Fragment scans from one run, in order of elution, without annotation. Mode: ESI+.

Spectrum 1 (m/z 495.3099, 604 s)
140.1438 942
140.9330 636
158.9696 522
169.0226 500
185.0879 522
336.8120 556
360.3278 488
362.9312 624
380.8047 579
384.2847 488
403.8034 522
413.2585 999
414.2737 624
453.4156 500

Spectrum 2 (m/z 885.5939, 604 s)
208.0997 48
218.0608 48
226.9524 83
286.8385 47
410.4816 68
413.2659 438
414.2727 143
493.2243 54
494.5761 83
495.3000 999
495.5829 66
496.3027 360
497.3056 72
882.5720 49

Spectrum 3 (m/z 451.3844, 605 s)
96.8804 66
101.0039 61
112.1084 54
116.0472 59
152.1385 54
183.0928 64
197.8056 65
270.3178 65
302.1379 55
413.2664 999
414.2689 128
432.2878 54
436.4148 53
445.3113 59

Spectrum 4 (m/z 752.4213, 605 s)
103.0786 54
301.1367 97
413.2687 484
414.2713 63
653.3001 62
693.3511 102
694.3619 43
708.9122 51
709.3839 999
709.9300 42
710.3854 624
711.3809 750
712.3859 380
713.3817 68

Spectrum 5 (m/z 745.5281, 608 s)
226.9528 88
413.2636 160
473.5732 97
518.3221 85
621.4095 91
681.4360 107
709.3785 999
710.2227 85
732.2349 92
742.9698 142
743.2423 88
743.5124 120
743.7512 88
745.5225 247

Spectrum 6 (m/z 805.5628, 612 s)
301.1441 49
413.2657 999
414.2675 269
415.2773 44
416.2770 38
430.9037 33
773.0248 31

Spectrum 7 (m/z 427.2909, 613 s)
207.0445 341
226.9546 999
230.1772 455
258.0937 365
288.9085 349
342.8877 357
344.1007 357
345.1949 390
347.1871 325
387.1654 341
424.1621 357
425.1834 333
425.3393 414
425.4789 390

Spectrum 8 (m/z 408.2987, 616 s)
94.1163 979
134.1039 959
143.0811 759
147.1157 979
157.0172 779
171.1215 879
181.9273 759
185.1303 999
252.8755 719
253.2079 919
258.9725 859
286.2039 959
364.3849 979
371.1594 879

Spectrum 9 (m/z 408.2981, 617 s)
163.0955 614
163.1438 756
203.0089 742
206.1944 614
215.1693 599
215.9202 571
270.0391 514
323.2214 585
339.0942 571
364.2946 671
396.9412 999
399.4193 828
405.2876 671
406.3051 542

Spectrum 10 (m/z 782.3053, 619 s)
184.0724 898
214.1283 507
226.9536 609
402.2801 515
446.7812 562
504.8310 562
732.0244 500
746.4930 695
746.9957 851
747.2820 609
761.2641 609
778.2819 546
779.4963 718
779.7708 999

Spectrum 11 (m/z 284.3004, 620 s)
109.0462 517
113.8723 643
115.9653 597
127.0702 586
169.1513 505
185.0221 666
185.1142 631
198.9008 517
219.9863 999
222.7935 517
248.9603 505
251.7692 517
266.2907 517
268.2808 551

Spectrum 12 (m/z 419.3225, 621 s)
95.0804 581
109.0997 729
226.9547 581
270.8798 594
273.0592 729
296.1028 594
336.8581 567
358.3207 554
359.2065 810
359.2971 837
360.2975 999
378.1940 594
395.2373 567
417.3024 608

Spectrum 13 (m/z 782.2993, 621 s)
101.0815 460
117.0839 383
223.1442 415
226.9509 389
352.7406 402
395.2452 396
503.3424 402
549.3549 376
569.3744 389
692.6668 396
737.4862 383
746.5131 616
747.0015 999
761.5486 597

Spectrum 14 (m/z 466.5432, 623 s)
139.0800 757
162.9488 677
176.9829 677
226.9611 822
234.9853 805
242.2831 822
243.2637 644
255.2002 934
301.0532 773
326.7531 661
383.2328 693
446.3585 822
463.3855 999
464.4418 854

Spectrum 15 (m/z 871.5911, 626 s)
158.9635 194
159.1211 106
226.9477 346
533.2451 394
534.2515 254
592.2595 533
593.2692 999
594.2699 414
595.2781 106
783.7620 101
808.5361 100
820.0652 98
834.5839 251
855.9807 93

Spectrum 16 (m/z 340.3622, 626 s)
128.8392 423
142.1252 445
240.7319 380
265.2512 391
269.0737 554
270.3091 586
285.1165 565
321.3118 413
338.2646 391
338.3409 999

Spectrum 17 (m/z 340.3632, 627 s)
64.9074 428
133.9768 527
181.0527 450
204.9862 450
211.2190 571
238.2526 450
287.1836 417
296.2935 395
301.0572 395
306.9981 626
323.3091 516
324.7780 417
338.2574 417
338.3439 999

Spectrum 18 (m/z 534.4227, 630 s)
158.9666 99
226.9515 99
239.1644 66
245.0824 64
318.2407 626
362.3112 86
369.4107 63
381.8032 69
446.3615 340
447.3592 207
448.4158 68
465.2301 73
532.3577 69
534.4149 999

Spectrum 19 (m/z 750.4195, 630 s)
709.3790 999
710.3873 470
711.3788 426
712.3832 220
735.7546 80
736.4749 77
746.2465 81
746.5010 144
746.6901 77
746.7533 359
747.0032 462
747.2598 238
747.5068 141
747.7814 109

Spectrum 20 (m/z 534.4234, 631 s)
137.0594 48
188.8925 61
239.1615 81
318.2420 999
318.8000 55
319.2486 231
321.2576 47
336.2539 47
369.3464 46
446.3615 428
447.3712 170
463.3141 46
531.3616 59
532.3557 54

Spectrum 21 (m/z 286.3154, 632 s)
174.1716 160
192.8825 124
201.0916 132
201.2496 156
230.8604 142
243.1456 149
261.8839 132
268.2983 331
284.1118 203
284.2986 999

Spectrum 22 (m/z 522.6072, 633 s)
68.0573 576
130.1556 682
147.8361 611
167.0819 635
174.0107 999
183.1213 670
357.1803 811
379.2012 693
436.2138 611
480.3267 529
488.2671 646
519.3230 564
519.3911 611
520.2747 552

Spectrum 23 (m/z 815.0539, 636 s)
419.3128 999
420.3142 221
441.3055 101
480.5492 114
651.2733 94
746.9655 104
769.5311 114
772.0110 169
772.5275 99
783.5122 156
783.5568 140
794.5420 105
797.5236 159
812.5399 125

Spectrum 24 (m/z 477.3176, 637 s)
102.0870 184
135.0004 174
144.1409 152
147.0417 209
228.2311 220
256.2592 223
284.2962 220
312.3311 145
337.1715 191
384.1486 198
419.3199 237
474.3761 145
475.3209 344
477.3143 999

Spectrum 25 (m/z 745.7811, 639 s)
147.1048 130
285.1902 147
363.2414 132
422.4438 136
459.7878 132
507.3548 147
621.4357 186
666.4933 151
709.3793 999
711.5135 140
730.2818 136
732.2202 186
732.4924 223
735.1769 157

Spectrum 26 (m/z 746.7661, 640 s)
157.1078 104
362.9344 100
373.2485 118
391.3198 100
393.2710 110
504.3094 114
566.3842 109
709.3798 613
710.2488 103
710.3819 283
710.7044 106
730.6434 117
743.2607 114
746.7570 999

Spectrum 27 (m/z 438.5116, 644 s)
123.1089 367
166.0938 330
226.9491 698
232.1839 338
242.2776 367
251.2688 426
289.0782 316
301.8618 301
341.8719 301
349.7028 389
366.3731 382
371.1625 999
392.2225 308
416.2606 264

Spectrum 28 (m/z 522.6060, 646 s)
147.1235 607
182.9036 670
182.9871 670
184.8932 999
226.9500 923
268.3023 569
270.2874 594
270.3162 961
330.8445 986
437.4210 620
456.8143 582
482.2225 569
520.2815 695
520.3223 582

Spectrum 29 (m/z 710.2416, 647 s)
226.9522 613
431.2785 999
436.9885 613
511.3638 562
550.3477 571
563.3795 512
613.4332 571
623.0016 495
651.8771 504
672.6707 554
681.2457 932
681.6717 554
701.4669 495
708.7318 504

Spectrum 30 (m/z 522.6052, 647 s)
184.8874 999
185.8955 740
206.0748 723
226.9560 758
240.2738 947
268.3025 706
320.8618 758
388.8773 792
421.3360 758
465.3118 740
481.4977 879
505.0020 723
518.2139 758
519.5921 758

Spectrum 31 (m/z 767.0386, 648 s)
226.9515 375
294.9302 306
362.9261 342
549.3713 299
607.3994 417
651.4268 292
736.0045 335
746.5113 999
746.7496 914
746.7610 463
747.0042 391
747.4990 808
747.7548 581
765.5020 325

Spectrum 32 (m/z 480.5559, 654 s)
52.9351 918
133.0987 851
175.9429 608
242.2823 770
249.1612 621
256.2655 999
257.2924 648
277.1722 675
305.9783 621
332.8702 648
363.3980 621
387.2892 824
387.8259 662
478.3403 716

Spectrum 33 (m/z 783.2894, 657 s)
150.0999 441
226.9531 565
306.8911 434
511.8346 489
710.8818 510
735.9788 724
746.7524 999
746.9853 620
747.1018 503
747.2527 530
750.0312 613
768.7606 765
779.7628 592
780.5583 496

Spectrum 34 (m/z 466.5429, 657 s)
155.0979 722
188.0338 554
208.0427 999
226.9388 614
228.9640 686
284.8185 722
288.1027 686
321.9839 542
422.3424 542
423.3533 530
433.1512 674
462.4168 530
464.3529 722
464.4973 614

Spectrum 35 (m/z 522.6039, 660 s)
140.1441 402
159.1289 333
184.8875 610
200.8587 340
203.0762 347
252.8783 389
270.3080 500
271.2828 368
284.2976 326
401.7320 375
425.7842 340
516.3958 409
520.3510 416
520.4066 999

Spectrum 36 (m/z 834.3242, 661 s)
226.9512 999
421.3252 363
438.4939 386
491.3286 359
562.3730 373
772.7726 381
791.0985 327
797.7881 809
798.0519 318
819.8047 423
820.0646 481
828.7728 336
830.8080 640
831.5433 368

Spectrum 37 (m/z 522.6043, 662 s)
283.2558 429
295.8327 340
299.3517 407
318.0113 363
376.2076 340
388.8395 452
421.3280 378
457.3396 836
476.9481 340
484.8739 348
517.1757 348
519.4103 378
520.4048 370
520.5757 999

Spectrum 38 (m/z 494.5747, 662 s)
120.9669 240
127.1534 139
149.0632 118
156.1359 157
158.9700 118
212.1000 149
218.9192 144
345.2161 124
388.7833 121
407.7029 131
455.3097 211
457.3416 999
491.5315 131
492.5487 203

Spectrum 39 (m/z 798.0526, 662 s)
226.9501 405
735.4929 283
758.0151 366
761.0101 299
782.5368 286
783.0265 466
783.2735 642
783.5207 999
783.7735 469
784.0204 369
794.0284 308
794.5302 768
794.7863 405
796.2939 283

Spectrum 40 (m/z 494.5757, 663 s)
155.0582 447
158.9620 447
226.9501 999
271.3143 390
290.3432 438
318.9767 438
345.2191 414
362.9180 552
453.7738 406
455.3177 528
457.3276 837
491.3314 658
492.5223 455
492.5527 747

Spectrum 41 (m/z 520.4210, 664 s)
86.9477 862
130.1546 657
146.1026 657
177.0918 643
190.9666 643
199.0060 643
270.3174 698
337.2831 657
337.8568 657
455.3049 944
482.2106 739
490.3543 698
517.3488 821
518.8109 999

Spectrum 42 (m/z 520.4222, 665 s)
105.0653 689
106.9423 675
118.1243 802
177.1610 661
184.8867 774
221.1111 661
238.2522 732
238.8578 802
244.9307 788
397.2520 732
502.4203 830
504.3956 914
507.3752 689
518.5556 999

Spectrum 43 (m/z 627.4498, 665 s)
119.0823 114
158.9598 177
239.1439 114
309.2224 174
310.2199 155
341.2050 999
342.2087 353
404.9122 114
447.2579 131
554.9559 116
569.3286 126
575.7239 135
608.1238 152
625.4243 334

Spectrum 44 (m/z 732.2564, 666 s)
117.0889 450
173.1236 562
226.9499 999
362.9220 490
439.2800 470
469.0948 457
496.8329 542
690.2714 477
701.0699 483
710.4821 450
724.4789 542
728.4812 477
730.2544 660
730.6982 607

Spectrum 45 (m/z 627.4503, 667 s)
128.9544 84
188.1204 82
309.2143 270
311.3006 93
334.2393 90
340.3412 157
341.2056 999
342.2117 336
544.2908 88
563.3618 87
583.4431 104
583.5013 85
625.3857 181
625.4290 109

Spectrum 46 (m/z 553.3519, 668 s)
158.1208 37
441.2148 89
442.2211 75
465.2360 35
497.2772 999
498.2791 407
498.3926 34
499.2859 112
500.2871 39
550.3380 37
550.3996 34
550.6190 39
551.3523 44
551.6177 44

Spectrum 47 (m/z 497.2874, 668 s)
45.9032 106
132.0306 103
137.1305 101
158.9645 128
209.1907 84
226.9516 382
256.2611 98
270.3086 87
362.9236 118
431.0651 82
445.8713 94
494.5643 999
495.3945 136
495.5658 496

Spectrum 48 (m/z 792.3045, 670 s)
517.3336 166
549.3615 153
677.4467 147
736.4893 173
746.7353 177
761.2990 206
772.0120 580
772.2667 409
772.5267 999
772.7650 630
773.0234 217
773.2801 256
773.5123 168
773.7608 153

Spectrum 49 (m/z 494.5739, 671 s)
62.8983 402
131.8869 376
175.1176 427
226.9539 999
242.2802 777
249.0011 384
287.1678 410
362.9232 453
420.3245 436
425.1284 410
428.3763 384
430.9216 470
492.3399 427
492.5483 384

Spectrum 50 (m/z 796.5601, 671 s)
273.1841 309
447.2898 315
757.5103 260
761.2603 312
783.0274 284
783.2774 397
783.5260 403
783.7831 999
793.7715 257
794.0343 278
794.2833 498
794.5229 699
794.7791 709
795.0414 263

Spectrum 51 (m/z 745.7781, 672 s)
226.9455 422
252.8694 400
447.3036 466
535.3383 389
662.4407 411
701.4774 461
709.3738 999
709.9681 660
710.4775 494
730.4443 400
730.6857 566
732.2458 500
743.2396 727
743.4976 605

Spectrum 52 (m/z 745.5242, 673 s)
447.2987 412
550.3590 494
701.4514 395
709.3796 999
709.9875 368
710.2300 456
710.4476 533
730.2798 478
730.6915 659
732.2379 511
734.0774 401
736.7741 384
742.4829 384
742.9956 593

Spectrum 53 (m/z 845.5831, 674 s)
226.9516 637
777.4974 420
783.2707 500
788.3787 420
790.7106 453
808.7969 769
809.0392 920
809.3054 789
831.0643 848
834.2964 999
841.6964 598
841.8625 592
842.7809 420
843.5356 605

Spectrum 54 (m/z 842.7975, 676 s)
226.9478 935
362.9223 546
430.9203 517
565.2367 687
736.0016 517
746.5060 595
772.2690 751
783.5189 567
805.8229 574
808.5465 610
808.7853 999
809.0621 921
809.2997 943
841.2944 765

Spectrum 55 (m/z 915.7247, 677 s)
226.9509 75
331.2097 63
466.5356 108
469.3341 999
470.3336 420
471.3631 74
559.2952 64
566.8963 67
819.7914 65
845.8140 65
879.5823 73
912.5903 85
913.4460 103
913.6340 80

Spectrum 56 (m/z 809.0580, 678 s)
226.9544 175
723.4879 92
747.2623 90
772.0197 124
772.2785 274
772.5286 137
772.7766 120
773.0165 117
773.2758 92
794.0404 88
795.0397 89
797.5438 196
805.2949 104
809.0507 999

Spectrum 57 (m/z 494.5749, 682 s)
90.9752 411
113.1339 375
158.0983 397
226.9478 551
242.2814 999
246.1128 382
266.0037 389
270.3143 661
424.1872 470
457.3274 367
486.2349 463
486.3578 367
491.3286 514
492.5475 463

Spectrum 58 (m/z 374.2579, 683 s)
79.1033 435
105.0573 509
105.0858 490
120.0822 416
140.0495 999
151.0590 416
152.0464 416
161.0927 527
161.1325 518
226.9497 444
254.0627 472
340.2119 435
371.2155 435
372.1653 490

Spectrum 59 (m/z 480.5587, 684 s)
182.0862 57
216.9129 57
274.8584 58
294.9334 59
295.3198 69
307.1778 54
310.1849 55
322.7923 61
341.8560 66
354.0321 65
397.0326 57
477.3539 133
478.3477 104
480.5519 999

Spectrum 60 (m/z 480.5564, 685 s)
175.0396 749
184.8906 596
207.0220 610
226.9522 583
242.2932 555
260.7902 666
289.3354 583
405.3214 555
445.3878 721
448.0757 555
467.7461 555
477.3441 999
477.3883 624
478.3206 555

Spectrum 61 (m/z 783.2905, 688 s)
416.4019 375
430.9256 330
605.9033 310
695.2542 315
735.7281 310
746.5043 739
746.7516 999
747.0035 445
759.6909 355
772.0336 380
780.0338 320
780.1116 335
780.5388 525
781.5267 545

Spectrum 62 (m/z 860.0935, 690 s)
179.1234 136
226.9470 175
362.9129 146
388.8423 134
482.3288 132
494.5673 999
495.5728 461
772.5161 177
777.7523 130
798.2890 134
823.5565 134
845.5600 161
855.7549 140
856.5754 218

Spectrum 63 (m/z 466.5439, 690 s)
161.1677 713
224.1187 818
226.9459 571
227.9585 623
242.2621 999
285.3074 558
286.9907 584
304.3078 571
322.2573 661
368.3885 739
463.3701 661
463.4557 727
464.3495 688
464.5289 947

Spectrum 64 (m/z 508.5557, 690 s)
152.0725 358
164.9057 351
183.1734 388
226.9528 388
228.1003 649
229.1072 440
256.2653 552
284.3401 336
336.7650 403
354.3629 366
371.1672 425
441.2935 395
469.3369 999
505.4520 589

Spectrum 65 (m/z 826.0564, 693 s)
158.9637 206
438.5046 334
772.2862 317
808.5435 510
808.7869 414
809.0391 999
809.2889 191
809.5339 495
809.7953 219
823.0412 253
823.2950 281
823.5519 324
823.8019 290
824.0632 283

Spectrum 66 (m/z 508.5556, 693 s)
118.1246 548
143.0880 670
172.1172 914
214.1362 597
228.1019 743
229.0995 609
256.2567 767
284.2957 999
323.8573 585
441.3570 560
470.3052 621
505.3928 609
505.5198 634
506.3902 560

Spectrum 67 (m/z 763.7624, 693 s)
368.3852 234
394.4046 223
721.2357 220
735.7504 185
746.4956 320
746.7499 561
747.0045 443
747.2356 184
747.4972 292
761.0065 320
761.2549 999
761.5086 790
761.7639 578
762.0077 205

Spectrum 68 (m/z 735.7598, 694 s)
226.9700 999
362.9572 471
430.9487 622
607.4653 603
665.4818 817
679.5247 559
721.5344 936
721.7269 547
721.7928 628
722.0612 496
732.2948 773
732.8025 936
733.0548 861
733.5286 459

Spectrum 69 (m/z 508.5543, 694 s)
118.1324 438
165.1254 438
195.1845 535
200.2132 482
227.1141 412
228.1194 491
233.1001 421
247.1531 500
256.2845 999
257.2894 456
284.3164 613
326.3631 762
469.3583 473
506.4005 491

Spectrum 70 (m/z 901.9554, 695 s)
226.9672 99
254.3036 35
366.4021 39
394.4345 999
395.4363 302
396.4422 102
504.2571 36
508.4106 49
538.3109 37
565.2969 40
758.1051 36
834.6118 57
871.6581 44
885.6180 42

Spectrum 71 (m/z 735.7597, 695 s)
226.9544 172
430.9288 117
710.2906 157
720.9954 137
721.4705 138
721.8955 109
725.1182 138
732.2701 128
732.4957 201
732.7444 131
732.9979 160
733.5005 138
733.5452 131
735.7583 999

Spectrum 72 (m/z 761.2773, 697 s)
690.6023 286
746.4628 523
746.7014 928
746.9543 999
747.2127 742
757.4678 620
757.7173 366
757.9678 626
758.2189 697
758.4017 299
758.4526 424
758.7156 289
758.9504 331
759.4451 347

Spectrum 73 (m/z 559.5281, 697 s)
114.0868 460
199.1284 354
216.9038 336
226.9400 486
284.7989 601
402.2086 380
462.8869 407
522.3677 380
556.3438 354
556.4246 362
556.8085 354
557.3809 999
557.4290 663
559.5327 982

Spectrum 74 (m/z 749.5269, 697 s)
226.9412 199
430.8927 150
709.3354 264
710.1765 122
711.3259 238
735.4520 261
735.6981 255
735.9467 390
736.1959 165
746.4516 397
746.7073 842
746.9619 999
747.2137 289
747.4622 355

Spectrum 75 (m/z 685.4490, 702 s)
107.9907 490
158.9964 999
216.2070 650
262.2201 537
326.3838 537
339.1238 490
380.2923 528
388.0911 556
417.3488 509
552.4431 603
669.9633 500
672.5994 509
683.5832 575
683.6828 904

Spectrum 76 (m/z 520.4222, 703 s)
132.1170 854
184.9326 999
225.9191 818
294.3105 981
316.1593 872
333.2445 872
384.9722 818
425.4306 781
449.4782 818
473.2814 781
517.4812 872
518.4522 781
518.5035 781
518.6947 908

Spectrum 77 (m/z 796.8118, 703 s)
227.0044 425
685.5798 337
728.8910 321
761.1728 444
761.6759 999
762.4382 410
783.2004 877
783.4498 398
783.6987 352
793.8618 456
794.4558 559
794.7088 624
794.9536 459
795.2252 356

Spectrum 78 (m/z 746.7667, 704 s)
684.4504 243
709.3812 999
710.2258 413
710.3773 308
710.4771 211
730.4996 205
731.6448 193
731.9604 255
732.4826 299
732.7299 202
742.4824 193
743.2309 258
743.5192 287
743.7638 240

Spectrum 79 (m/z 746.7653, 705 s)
208.1385 380
607.4093 441
672.6514 399
685.4388 392
686.4528 619
709.3707 895
710.2363 999
710.7337 380
730.4853 404
731.0599 380
731.4946 423
731.9926 595
732.4967 527
735.5052 515

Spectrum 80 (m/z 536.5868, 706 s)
116.1117 928
132.9824 585
219.9964 585
262.2480 671
280.1906 714
301.2016 600
336.8271 999
418.4357 628
420.8044 685
432.9177 700
450.4590 614
496.2974 614
533.3473 614
533.7656 614

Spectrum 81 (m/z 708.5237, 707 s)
389.2824 95
439.2369 308
495.3070 655
496.3122 290
497.3059 111
551.3678 368
552.3682 290
554.9122 96
607.4395 120
663.5038 999
664.5060 276
665.5143 137
692.3195 96
706.5648 104

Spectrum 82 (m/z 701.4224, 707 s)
119.0974 219
226.9687 999
351.7619 219
362.9518 243
402.8128 236
430.9527 572
464.3412 201
497.3615 198
566.9433 472
634.9387 212
672.5034 226
679.5116 222
698.6786 291
699.5353 316

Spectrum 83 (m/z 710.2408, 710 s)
227.0014 185
325.2815 153
495.3674 442
496.3771 226
497.3759 175
551.4500 219
552.4547 299
607.5121 926
663.5839 318
664.5955 253
706.6158 156
707.5961 194
707.7581 158
708.6585 999

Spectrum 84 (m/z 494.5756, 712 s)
226.9520 999
229.1308 308
230.2558 262
238.2454 257
242.2867 772
244.9363 257
252.1431 338
270.3121 409
298.3481 257
317.0997 273
366.9862 252
483.4610 273
488.0931 252
492.5358 404

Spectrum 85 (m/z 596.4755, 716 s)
115.8510 574
158.1152 445
158.9769 999
226.9674 554
254.3048 465
283.2732 455
334.0074 465
453.4360 465
492.5822 524
495.4598 455
502.4306 564
558.6124 713
593.5470 455
594.4473 792

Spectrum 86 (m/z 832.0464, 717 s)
226.9250 625
504.2720 426
652.3403 345
772.1926 353
772.6827 414
797.4525 910
797.6974 999
797.9505 776
798.1956 341
798.6849 333
798.9489 463
814.3050 349
819.7220 333
819.9708 557

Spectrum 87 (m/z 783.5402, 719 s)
122.0738 768
226.9059 621
362.8423 420
547.2851 414
685.2960 520
735.3572 556
742.1483 479
746.5979 940
746.8696 650
747.1116 851
747.8679 449
771.9018 467
772.1161 999
772.3839 402

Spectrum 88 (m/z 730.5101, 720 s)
226.9069 132
378.1837 124
424.1983 162
563.2682 132
604.7673 167
672.1271 126
685.2999 999
686.3064 924
687.3083 468
701.6768 142
710.0966 299
710.3337 181
710.5971 199
711.0777 132

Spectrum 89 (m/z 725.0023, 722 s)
685.3006 999
686.3048 393
687.3115 134
688.3214 44
690.0226 46
692.3141 45
710.0811 73
710.3366 77
720.8431 55
721.0987 56
721.3513 56
721.5957 106
721.9440 63
722.1391 73

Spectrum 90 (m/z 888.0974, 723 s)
226.9108 279
531.1472 257
591.1423 836
592.1384 251
592.1919 257
608.1470 260
609.1428 613
610.1624 272
615.1300 219
821.4748 228
869.3902 257
871.3859 222
885.4937 999
886.5029 748

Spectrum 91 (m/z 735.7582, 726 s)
158.9796 413
226.9757 999
362.9621 424
415.2876 396
430.9616 658
525.4051 424
692.9266 463
699.2949 804
699.5277 452
721.0511 457
721.5613 692
722.0652 407
732.3409 692
733.5903 692

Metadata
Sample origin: Cyanobacteria
MS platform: maXis
Method: maXis instrument
Dataset: Cyanobacterial collection Plate31
Tags: cyanobacteria
